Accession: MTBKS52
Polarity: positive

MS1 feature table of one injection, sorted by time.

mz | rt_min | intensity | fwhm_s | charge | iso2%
310.840 | 17.98 | 5.6e1 | 12 | - | -
171.990 | 17.98 | 5.4e1 | 14 | - | -
144.979 | 17.98 | 4.6e1 | 14 | - | -
133.968 | 17.98 | 2.4e1 | 11 | - | -
137.983 | 17.98 | 1.9e1 | 4 | - | -
139.965 | 17.99 | 5.8e1 | 8 | - | -
386.818 | 17.99 | 5.2e1 | 3 | - | -
414.732 | 17.99 | 6.2e1 | 5 | - | -
305.858 | 17.99 | 4.8e1 | 3 | - | -
110.517 | 17.99 | 3.4e1 | 16 | - | -
263.854 | 17.99 | 2.8e1 | 5 | - | -
304.880 | 17.99 | 2.2e1 | 9 | - | -
152.990 | 18.00 | 1.5e1 | 9 | - | -
153.946 | 18.00 | 1.5e1 | 6 | - | -
338.835 | 18.01 | 6.3e1 | 11 | - | -
210.919 | 18.01 | 5.8e1 | 10 | - | -
194.922 | 18.01 | 1.8e1 | 3 | - | -
145.974 | 18.01 | 1.8e1 | 3 | - | -
199.980 | 18.01 | 1.6e1 | 7 | - | -
125.964 | 18.01 | 1.5e1 | 3 | - | -
131.968 | 18.02 | 2.4e1 | 12 | - | -
165.443 | 18.03 | 5.3e1 | 15 | - | -
275.883 | 18.03 | 3.3e1 | 7 | - | -
453.773 | 18.03 | 1.8e1 | 8 | - | -
421.786 | 18.03 | 1.4e1 | 7 | - | -
383.815 | 18.04 | 2.3e1 | 9 | - | -
134.473 | 18.04 | 1.5e1 | 10 | - | -
486.752 | 18.04 | 1.4e1 | 4 | - | -
171.987 | 18.05 | 5.4e1 | 5 | - | -
117.929 | 18.05 | 2.4e1 | 3 | - | -
415.752 | 18.05 | 1.9e1 | 3 | - | -
276.883 | 18.05 | 1.6e1 | 5 | - | -
572.657 | 18.05 | 1.5e1 | 5 | - | -
414.738 | 18.06 | 6.5e1 | 4 | - | -
223.907 | 18.06 | 2.6e1 | 5 | - | -
146.972 | 18.06 | 2.6e1 | 6 | - | -
112.017 | 18.06 | 1.9e1 | 5 | - | -
191.923 | 18.06 | 1.7e1 | 8 | - | -
334.862 | 18.07 | 6.7e1 | 16 | - | -
531.749 | 18.07 | 1.6e1 | 7 | - | -
